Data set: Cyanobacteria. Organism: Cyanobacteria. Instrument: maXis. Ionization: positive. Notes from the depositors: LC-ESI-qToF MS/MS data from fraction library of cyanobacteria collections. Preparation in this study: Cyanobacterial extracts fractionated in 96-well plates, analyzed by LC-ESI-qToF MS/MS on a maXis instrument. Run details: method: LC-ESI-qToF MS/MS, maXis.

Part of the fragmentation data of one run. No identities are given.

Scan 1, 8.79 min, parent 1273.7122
TOP (> 50 %): [637.266]
HIGH (20–50 %): [638.270]
MID (5–20 %): [550.259 639.270 640.273]
LOW (≤ 5 %): [216.927 384.959 551.257 577.250 599.207 605.231 635.539 637.090 637.350 637.456 748.742 1065.035 1117.193]

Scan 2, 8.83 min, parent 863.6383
TOP (> 50 %): [313.271 665.389 705.423]
HIGH (20–50 %): [201.036 301.087 315.110 423.274 497.309 625.349 626.365 639.366 667.394 668.401 706.404 763.362 817.475 841.633 861.477]

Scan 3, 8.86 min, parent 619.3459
TOP (> 50 %): [500.220 501.222 545.220 617.240 617.421]
HIGH (20–50 %): [473.250 476.220 498.210 499.210 503.232 515.250 527.205 531.237 543.197 546.221 555.274 559.233 619.347]

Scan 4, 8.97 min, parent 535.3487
TOP (> 50 %): [435.252 447.221 507.274 508.279 533.254]
HIGH (20–50 %): [434.243 436.251 506.236]
MID (5–20 %): [405.206 419.187 433.202 448.216 448.256 461.230 463.281 464.290 492.248 509.276]

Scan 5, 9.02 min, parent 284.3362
TOP (> 50 %): [98.972 107.084 116.108 135.122 137.133 158.150 173.926 177.167 195.176 198.192 205.204 206.192 215.885 222.098 223.141 247.237]

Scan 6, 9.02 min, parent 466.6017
TOP (> 50 %): [244.105 251.119 282.143 335.824]
HIGH (20–50 %): [167.064 205.989 225.053 236.100 242.287 243.288 244.298 310.132 327.229 371.190 400.244 414.232 431.368 463.263]

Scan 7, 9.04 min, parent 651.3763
TOP (> 50 %): [550.255]
HIGH (20–50 %): [491.241 551.258]
MID (5–20 %): [195.960 492.249 501.225 503.210 505.262 506.256 535.237 549.177 552.263 562.220 563.233 564.232 593.230 635.522 636.204]

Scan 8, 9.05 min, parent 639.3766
TOP (> 50 %): [565.244 637.298]
HIGH (20–50 %): [480.247 531.235 532.239 549.247 550.259 559.231 566.246]
MID (5–20 %): [465.227 466.231 481.248 486.204 519.281 521.249 560.230 567.252 605.273]

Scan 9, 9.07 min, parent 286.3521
TOP (> 50 %): [284.294]
HIGH (20–50 %): [69.003 110.075 175.078 215.131 220.935 227.148 243.096 268.145 276.225]
MID (5–20 %): [144.096 268.298]

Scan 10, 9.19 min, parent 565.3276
TOP (> 50 %): [493.257 503.244 521.256]
HIGH (20–50 %): [313.272 362.923 420.231 463.218 477.260 492.214 504.247 505.252 523.260 537.251 538.244]
MID (5–20 %): [453.223 475.253 477.184 491.206]

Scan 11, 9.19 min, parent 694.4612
TOP (> 50 %): [600.330 676.348 677.348]
HIGH (20–50 %): [588.324 601.331 617.330]
MID (5–20 %): [159.112 237.117 333.916 465.228 502.231 549.256 574.312 582.311 589.334 590.361 619.344 692.382]

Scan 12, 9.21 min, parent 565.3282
TOP (> 50 %): [503.241 504.249 521.256 522.254 537.250]
HIGH (20–50 %): [226.952 294.941 313.271 362.926 405.205 452.222 463.178 466.524 475.246 477.248 506.218 548.463 565.333]

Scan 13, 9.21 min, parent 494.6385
TOP (> 50 %): [139.076 145.992 226.027 226.947 229.071 239.147 242.283 270.324 271.326 303.779 315.793 356.905 409.245 425.199 439.236 440.104 491.241 492.532]

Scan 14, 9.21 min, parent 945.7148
TOP (> 50 %): [843.471 844.476]
HIGH (20–50 %): [347.089 363.089 659.356]
MID (5–20 %): [201.034 226.954 319.098 363.120 423.280 535.167 547.243 587.236 773.443 801.470 845.471 927.572 928.550]

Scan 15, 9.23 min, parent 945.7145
TOP (> 50 %): [843.472 844.481]
HIGH (20–50 %): [226.949 660.363 845.479]
MID (5–20 %): [257.066 345.070 347.098 363.084 497.322 566.473 633.257 659.363 731.395 732.383 927.537 927.582 943.984]

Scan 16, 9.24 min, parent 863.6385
TOP (> 50 %): [252.975 583.260 765.352 766.347 805.379 806.369]
HIGH (20–50 %): [237.088 254.988 301.090 469.112 597.236 655.281 685.310 725.324 753.333 758.334 847.425 848.418]

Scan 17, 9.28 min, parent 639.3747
TOP (> 50 %): [337.160 451.212 465.229 466.231 503.243 507.274 508.291 551.257 552.269 562.258 565.240 572.309 621.273 637.272]
HIGH (20–50 %): [533.257 550.250 579.269 637.440]

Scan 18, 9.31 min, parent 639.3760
TOP (> 50 %): [535.269 552.273 579.260]
HIGH (20–50 %): [422.244 451.216 465.226 466.237 503.245 507.273 508.281 551.266 553.278 580.266 621.272 637.296]
MID (5–20 %): [421.233 536.275 561.249]

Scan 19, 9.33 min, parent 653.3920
TOP (> 50 %): [565.244 651.279]
HIGH (20–50 %): [560.244 566.250]
MID (5–20 %): [226.951 465.227 473.231 474.243 475.243 479.233 480.253 503.246 521.258 561.244 567.253 573.250 580.267 653.389]

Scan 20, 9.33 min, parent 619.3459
TOP (> 50 %): [200.953 233.195 484.234 499.205 504.251 508.289 515.246 527.214 532.239 559.230 561.244 617.442]
HIGH (20–50 %): [311.297 334.891 459.271 485.221 500.221 502.217]

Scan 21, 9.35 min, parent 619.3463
TOP (> 50 %): [137.061 243.940 277.138 457.228 463.215 473.239 485.234 499.217 503.228 514.227 516.839 550.258 559.231 561.242 563.199 568.340 584.874 608.900]

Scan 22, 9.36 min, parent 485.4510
TOP (> 50 %): [125.940 194.062 216.915 219.057 222.048 233.192 261.120 270.938 333.232 341.169 365.146 385.231 411.151 450.802 457.221 482.314 483.482]

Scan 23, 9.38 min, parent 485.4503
TOP (> 50 %): [385.232 463.683 482.535 483.540 483.758]
HIGH (20–50 %): [122.058 134.997 164.961 231.182 272.070 276.185 291.217 352.316 404.965 456.193 473.293 482.905 483.316]

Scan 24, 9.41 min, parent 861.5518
TOP (> 50 %): [655.275]
HIGH (20–50 %): [182.965 189.085 254.991 387.037 583.253 625.382 725.335 747.349 753.360 755.341 765.349 766.353 805.374 842.415 847.422 848.429 859.427]

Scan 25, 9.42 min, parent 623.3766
TOP (> 50 %): [545.251]
HIGH (20–50 %): [164.920 226.947 313.181 407.218 477.224 478.228 481.222 485.269 487.261 536.315 545.307 546.257 563.273 573.247 574.251 591.360 621.497]

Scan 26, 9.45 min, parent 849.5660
TOP (> 50 %): [226.949 353.266 811.461 812.466 827.450 847.419 847.512]
HIGH (20–50 %): [163.065 230.997 373.102 481.176 574.281 583.265 779.482 781.503 813.478 814.459 828.448]

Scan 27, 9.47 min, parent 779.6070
TOP (> 50 %): [569.331]
HIGH (20–50 %): [439.264 522.592 565.294 567.311 581.317 584.340 595.341 637.390 638.404 639.366 677.416 678.441 679.391 719.432 761.475 762.498 763.495]

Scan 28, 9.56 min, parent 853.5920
TOP (> 50 %): [851.450]
HIGH (20–50 %): [174.941 226.948 259.088 319.020 494.568 583.246 782.501 849.420 849.465]
MID (5–20 %): [242.929 315.196 356.107 495.542 815.497 849.544 850.445 851.561]

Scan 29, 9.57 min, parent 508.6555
TOP (> 50 %): [142.940 257.266 270.323 465.172 465.335]
HIGH (20–50 %): [213.035 215.257 217.103 242.287 243.118 256.295 284.331 428.357 446.364 456.291 464.519 475.721 506.576]

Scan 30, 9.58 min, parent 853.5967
TOP (> 50 %): [583.249 849.460 851.452]
HIGH (20–50 %): [243.083 313.275 494.555 597.233 680.412 850.453]
MID (5–20 %): [150.023 158.972 270.988 300.078 394.276 483.227 495.567 587.260 697.356]

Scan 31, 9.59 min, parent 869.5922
TOP (> 50 %): [867.445]
HIGH (20–50 %): [583.248 655.273 767.355 865.433 866.438]
MID (5–20 %): [270.985 286.979 387.028 459.053 471.121 669.285 725.356 726.320 765.343 768.358 807.390 869.583]

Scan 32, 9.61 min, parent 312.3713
TOP (> 50 %): [156.963 158.964 228.163 270.271 272.779 273.878 292.890 293.149 293.303 310.139 310.309]

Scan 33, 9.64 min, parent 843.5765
TOP (> 50 %): [587.465 715.369 813.479]
HIGH (20–50 %): [230.995 349.233 353.268 603.456 809.447 810.449 811.463 812.466 814.484 825.446 826.439 827.440 829.478]
MID (5–20 %): [507.369 716.374]

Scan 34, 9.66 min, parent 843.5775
TOP (> 50 %): [230.993 587.465 813.475 829.473]
HIGH (20–50 %): [349.233 353.267 507.369 603.462 715.366 809.442 810.446 811.463 812.468 814.482 825.442 830.479]
MID (5–20 %): [537.303 827.450]

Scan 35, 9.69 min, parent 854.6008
TOP (> 50 %): [243.080 494.573 583.255 584.252 850.454 851.464]
HIGH (20–50 %): [133.099 241.161 315.189 329.025 362.921 413.079 587.448 597.238 816.476 851.556 851.624 852.460]

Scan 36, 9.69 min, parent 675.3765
TOP (> 50 %): [529.251 565.273 573.249 587.265]
HIGH (20–50 %): [315.210 466.542 501.227 502.233 517.284 566.278 574.249 584.237 585.247 588.270 589.270 590.292 600.237 643.249]

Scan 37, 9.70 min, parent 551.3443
TOP (> 50 %): [173.156 184.102 226.950 231.206 283.154 463.212 478.230 492.263 492.309 519.237 520.257 549.569]
HIGH (20–50 %): [155.072 249.184 482.289 491.219 519.812 548.343]

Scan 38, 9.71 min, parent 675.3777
TOP (> 50 %): [587.263]
HIGH (20–50 %): [565.282 566.278 584.238 585.245 586.232 588.270 589.270 615.251]
MID (5–20 %): [501.227 516.223 523.219 529.260 555.242 574.247 643.249 645.270 673.243]

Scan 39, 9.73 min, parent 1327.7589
TOP (> 50 %): [675.276]
HIGH (20–50 %): [676.283]
MID (5–20 %): [165.125 446.272 551.269 571.163 577.238 587.276 588.288 673.263 677.281 727.376 847.406 937.469 1028.573 1127.552 1183.686 1309.250]

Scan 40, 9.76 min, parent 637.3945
TOP (> 50 %): [226.949 362.934 430.914 517.260 545.258 546.246 559.263 619.286]
HIGH (20–50 %): [158.959 227.964 417.340 477.213 489.214 513.219 620.288 634.930 635.246 635.532]

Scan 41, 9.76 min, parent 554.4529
TOP (> 50 %): [210.151 227.949 254.141 390.243 417.743 535.767 543.905 551.263 551.361 552.899]
HIGH (20–50 %): [142.938 297.180 353.075 381.230 494.240 524.354 551.891 552.271]

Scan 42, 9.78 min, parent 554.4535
TOP (> 50 %): [158.959 307.195 417.247 422.683 542.391 544.389 551.357 551.636 552.278 552.410 552.895]
HIGH (20–50 %): [188.126 387.097 461.282 535.570 543.897 544.542 551.817]

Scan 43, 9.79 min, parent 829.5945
TOP (> 50 %): [587.464 813.476 814.483]
HIGH (20–50 %): [226.947 349.228 353.264 588.470 603.454]
MID (5–20 %): [291.189 309.246 347.214 441.137 466.534 604.460 623.319 623.354 815.486 816.489]

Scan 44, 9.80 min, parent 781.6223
TOP (> 50 %): [567.312 568.314 779.492]
HIGH (20–50 %): [315.105 357.151 495.292 569.329 639.367 681.406 761.465]
MID (5–20 %): [358.151 431.307 525.256 581.346 630.357 640.383 721.455 763.486]

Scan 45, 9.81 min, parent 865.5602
TOP (> 50 %): [387.031 583.252 655.274 767.362]
HIGH (20–50 %): [270.986 286.980 459.052 471.126 584.259 585.196 725.317 726.317 768.362]
MID (5–20 %): [242.989 539.314 595.211 755.361 845.430]

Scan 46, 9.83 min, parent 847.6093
TOP (> 50 %): [587.464 813.480 814.479]
HIGH (20–50 %): [588.468 603.457 715.369 815.478 829.476 830.479]
MID (5–20 %): [230.995 313.272 349.232 353.265 583.246 604.458 635.414 716.376 781.506]

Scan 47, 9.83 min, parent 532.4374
TOP (> 50 %): [115.072 158.961 160.988 180.103 196.077 210.111 257.959 298.162 314.243 361.122 398.841 521.363 522.379 529.341 529.414 529.833 529.888 530.827]

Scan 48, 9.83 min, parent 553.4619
TOP (> 50 %): [550.626 551.354]
HIGH (20–50 %): [132.986 142.935 173.159 214.154 232.200 279.928 317.103 479.238 485.734 524.687 543.409 550.894 551.302 551.469 551.644 551.894]

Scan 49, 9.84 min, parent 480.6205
TOP (> 50 %): [226.946 288.206 369.219 462.308 478.324 478.559]
HIGH (20–50 %): [257.304 464.534]

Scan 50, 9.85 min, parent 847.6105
TOP (> 50 %): [587.465 813.479]
HIGH (20–50 %): [588.467 603.456 715.368 814.483 815.482 829.475]
MID (5–20 %): [313.273 349.232 353.265 507.364 604.457 716.372 816.481 830.475 831.475 845.445]

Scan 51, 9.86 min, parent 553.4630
TOP (> 50 %): [134.092 142.940 173.151 176.080 198.868 204.965 226.947 232.127 233.195 235.169 419.025 445.158 532.851 550.631 550.670 551.265 551.634 551.833]

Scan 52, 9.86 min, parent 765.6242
TOP (> 50 %): [226.950 313.272 509.286 522.591 761.475 763.497]
HIGH (20–50 %): [170.087 174.026 201.037 208.999 223.084 243.048 307.220 430.175 494.562 510.278 523.599 736.641]

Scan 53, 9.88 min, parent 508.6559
TOP (> 50 %): [142.936 210.116 256.306 372.388 500.355 506.562]
HIGH (20–50 %): [141.166 166.090 202.125 284.326 285.331 290.291 373.221 373.710 392.708 397.784 467.375 496.291]

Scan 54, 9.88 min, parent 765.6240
TOP (> 50 %): [226.952 313.270 509.272 522.596 763.494 763.534]
HIGH (20–50 %): [149.098 171.116 243.096 264.935 303.072 327.287 329.248 430.920 498.896 501.335 511.288 515.234]

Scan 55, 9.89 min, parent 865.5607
TOP (> 50 %): [583.249 767.364]
HIGH (20–50 %): [270.984 387.032 655.267 697.329 725.348 768.367]
MID (5–20 %): [286.981 401.045 459.055 584.253 613.230 625.256 669.290 726.337 749.343 851.454]

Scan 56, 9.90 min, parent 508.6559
TOP (> 50 %): [142.938 166.088 179.143 188.104 195.095 254.142 373.706 462.193 499.337]
HIGH (20–50 %): [139.112 167.914 244.283 262.911 373.215 406.255 492.167 496.331 499.366]

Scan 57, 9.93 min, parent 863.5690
TOP (> 50 %): [583.251 767.362]
HIGH (20–50 %): [232.907 264.975 270.982 301.000 387.029 436.854 471.124 577.234 578.234 655.275 725.305 749.341 750.354 795.248 829.446 859.548]

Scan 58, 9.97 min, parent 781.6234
TOP (> 50 %): [651.373]
HIGH (20–50 %): [652.378 679.405]
MID (5–20 %): [315.099 329.118 373.103 387.126 397.148 439.272 473.329 495.297 523.612 567.318 639.370 640.388 653.371 680.393 779.503]

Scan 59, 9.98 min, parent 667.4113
TOP (> 50 %): [565.266 566.287 567.287]
HIGH (20–50 %): [101.994 161.135 204.917 265.966 284.874 414.188 465.231 492.221 493.259 521.294 539.276 548.044 551.249 593.274 659.627]

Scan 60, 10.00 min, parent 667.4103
TOP (> 50 %): [565.284 566.292 567.292]
HIGH (20–50 %): [449.190 473.237 479.242 480.244 503.248 507.274 552.290 568.300 593.275 664.441]
MID (5–20 %): [204.910 498.848 550.294 551.269 667.402]

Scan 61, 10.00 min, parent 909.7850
TOP (> 50 %): [226.952 320.294 634.864 770.873 865.443]
HIGH (20–50 %): [191.019 256.960 264.974 362.967 430.916 439.254 488.845 553.209 566.886 608.548 804.096 854.447 861.354]

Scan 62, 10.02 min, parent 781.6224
TOP (> 50 %): [651.370]
HIGH (20–50 %): [652.375]
MID (5–20 %): [142.940 163.147 185.039 301.094 311.253 397.148 460.342 495.289 527.295 569.320 641.380 653.380 679.403 763.507 764.488 779.526]

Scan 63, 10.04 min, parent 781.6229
TOP (> 50 %): [651.370 652.373]
HIGH (20–50 %): [653.371]
MID (5–20 %): [185.048 387.222 397.141 398.164 415.164 429.173 495.293 527.291 570.335 619.277 679.402 680.400 763.515 770.001 777.560]

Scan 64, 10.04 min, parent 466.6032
TOP (> 50 %): [217.109 242.284 287.146 350.883 357.286 437.757 463.276 464.244 464.285]

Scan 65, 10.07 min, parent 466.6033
TOP (> 50 %): [109.102 140.982 143.107 198.902 226.954 243.284 270.267 296.330 311.247 314.835 329.786 386.474 431.505 448.262 449.244 463.284 464.282 464.763]

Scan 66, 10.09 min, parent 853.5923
TOP (> 50 %): [851.455]
HIGH (20–50 %): [583.254]
MID (5–20 %): [146.112 183.120 214.970 226.951 300.893 314.182 362.932 418.845 494.556 522.606 584.252 588.460 589.476 595.219 815.489 851.590]

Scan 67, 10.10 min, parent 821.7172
TOP (> 50 %): [180.897 208.869 217.106 226.950 261.084 282.949 313.272 314.277 344.068 349.843 355.284 362.920 363.000 427.389 493.342 581.481 585.326 787.846]

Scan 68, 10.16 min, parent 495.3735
TOP (> 50 %): [226.950]
HIGH (20–50 %): [158.967 273.990 309.827 320.870 337.979 362.923 424.899 443.010 493.731]
MID (5–20 %): [278.033 307.133 363.786 366.219 412.819 447.049 485.427 489.817]

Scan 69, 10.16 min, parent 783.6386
TOP (> 50 %): [373.105 497.306 569.333 570.340 765.500 781.505]
HIGH (20–50 %): [243.048 301.090 374.118 439.266 443.181 457.197 485.241 513.308 583.346 611.373 669.425 681.430]

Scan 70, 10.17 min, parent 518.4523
TOP (> 50 %): [305.128 361.192 473.316]
HIGH (20–50 %): [142.938 306.132 474.318]
MID (5–20 %): [162.943 191.148 243.953 249.060 270.309 327.060 362.201 369.391 382.062 417.254 473.708 475.319]

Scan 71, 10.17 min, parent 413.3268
TOP (> 50 %): [410.472 411.475]
HIGH (20–50 %): [126.027 301.138 343.917 411.222]
MID (5–20 %): [175.038 201.165 271.148 280.904 298.245 355.183 371.158 393.378]

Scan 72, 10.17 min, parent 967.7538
TOP (> 50 %): [494.565 495.301]
HIGH (20–50 %): [495.570 496.302]
MID (5–20 %): [496.574 497.308]
LOW (≤ 5 %): [226.950 255.198 362.922 404.880 492.547 497.373 513.289 539.361 603.467 633.386 834.235 890.714]

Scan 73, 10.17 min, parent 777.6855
TOP (> 50 %): [233.201 373.104 522.592 569.329 637.358 651.357 679.397]
HIGH (20–50 %): [145.056 164.920 239.236 273.341 353.291 356.816 402.289 497.311 642.494 683.831 774.873]

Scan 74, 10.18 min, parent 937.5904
TOP (> 50 %): [466.532]
HIGH (20–50 %): [467.538]
MID (5–20 %): [146.120 176.101 218.922 283.083 290.956 299.077 345.026 347.013 389.842 583.247 626.015 683.316 867.455 891.466 893.433 937.597]
